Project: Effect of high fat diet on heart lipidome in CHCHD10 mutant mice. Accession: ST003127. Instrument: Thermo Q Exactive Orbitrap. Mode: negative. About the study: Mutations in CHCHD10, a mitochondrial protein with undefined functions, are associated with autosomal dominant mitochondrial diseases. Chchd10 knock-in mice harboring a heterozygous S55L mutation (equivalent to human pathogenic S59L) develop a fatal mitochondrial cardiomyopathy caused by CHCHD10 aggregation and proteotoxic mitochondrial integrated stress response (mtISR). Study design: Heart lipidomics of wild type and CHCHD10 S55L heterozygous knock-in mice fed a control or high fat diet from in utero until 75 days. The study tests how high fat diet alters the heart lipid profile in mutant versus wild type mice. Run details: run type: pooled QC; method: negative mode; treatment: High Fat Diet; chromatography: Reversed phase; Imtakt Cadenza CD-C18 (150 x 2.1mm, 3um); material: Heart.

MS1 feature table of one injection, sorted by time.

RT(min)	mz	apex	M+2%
14.11	762.5402	2.5e5	-
14.11	1028.5270	1.6e5	-
14.11	950.5135	1.2e5	-
14.11	800.5359	1.1e5	-
14.11	867.1872	9.6e4	54
14.11	239.0593	9.6e4	-
14.11	643.4343	9.4e4	-
14.11	830.5268	9.0e4	-
14.12	798.5294	7.2e5	-
14.12	746.5066	1.1e5	-
14.12	844.5711	8.2e4	-
14.13	1095.5087	8.7e4	-
14.13	1089.4894	8.7e4	-
14.14	960.5406	3.2e5	-
14.14	1078.5222	1.7e5	-
14.14	1090.4794	1.0e5	-
14.15	878.2165	2.8e5	-
14.15	949.5069	1.4e5	-
14.15	221.1541	8.9e4	-
14.15	854.4954	1.6e5	-
14.15	782.5331	1.3e5	-
14.15	1062.5010	1.1e5	-
14.15	1001.5106	9.1e4	-
14.15	294.1786	9.0e4	-
14.16	934.5190	2.0e5	-
14.16	735.5206	1.4e5	-
14.16	1006.5256	1.2e5	-
14.16	995.5231	1.1e5	-
14.17	1027.5231	2.2e5	-
14.17	1575.1081	1.6e5	-
14.17	695.9943	9.7e4	-
14.17	799.5322	3.7e5	-
14.17	1079.5309	1.7e5	-
14.17	1566.9615	1.4e5	-
14.17	685.5255	1.4e5	-
14.17	961.5431	1.3e5	-
14.17	1023.4933	1.1e5	-
14.17	1021.5016	9.9e4	-
14.18	814.5392	4.9e5	-
14.18	1004.5180	4.4e5	-
14.18	877.2152	3.6e5	-
14.18	893.5568	3.6e5	-
14.18	879.2141	2.3e5	-
14.18	218.7677	1.2e5	-
14.18	218.8932	1.0e5	-
14.18	1056.5268	1.0e5	-
14.19	1010.5347	8.0e5	-
14.19	959.5359	6.0e5	-
14.19	1012.5423	1.8e5	-
14.19	990.5397	1.2e5	-
14.19	948.4955	8.9e4	-
14.20	932.5199	4.1e5	-
14.21	926.5308	5.7e5	20
14.21	989.5401	2.0e5	-
14.21	1073.5089	1.5e5	-
14.21	1024.4909	1.3e5	-
14.21	976.5278	1.3e5	-
14.21	1065.9942	1.3e5	-
14.21	866.5310	6.1e5	-
14.21	1026.5076	2.3e5	-
14.21	786.5065	1.3e5	-
14.21	868.5353	1.2e5	-
14.21	218.5197	1.1e5	-
14.22	218.6424	2.5e5	-
14.22	1020.4903	1.7e5	-
14.23	958.5214	5.2e5	-
14.23	994.5193	2.0e5	-
14.23	1022.4921	2.0e5	-
14.23	935.5198	1.2e5	-
14.23	650.9488	1.0e5	-
14.24	1165.9875	3.5e5	-
14.24	988.5382	2.6e5	-
14.25	1011.5400	3.9e5	-
14.25	867.5338	2.8e5	-
14.25	1072.5044	2.0e5	-
14.25	249.9779	8.9e4	-
14.25	690.0044	8.9e4	-
14.26	865.5349	8.9e5	-
14.26	632.4925	2.8e5	-
14.26	933.5229	2.4e5	-
14.26	875.4749	1.8e5	-
14.26	749.5446	1.5e5	-
14.26	1015.6393	1.1e5	-
14.26	820.5153	1.0e5	-
14.26	309.1707	9.2e4	-
14.28	835.5227	1.5e5	-
14.28	855.4995	1.3e5	-
14.28	961.5428	9.5e4	-
14.28	1095.5059	9.2e4	-
14.29	815.5420	3.7e5	-
14.29	795.5163	3.2e5	-
14.29	1166.9897	1.2e5	-
14.30	1090.4790	8.8e4	-
14.30	216.4968	9.8e4	-
14.31	734.4761	3.6e5	-
14.31	236.1053	1.1e5	-
14.31	950.5130	1.0e5	-
14.32	1000.5055	1.2e5	-
14.32	790.5022	1.1e5	-
14.33	633.4958	9.5e4	-
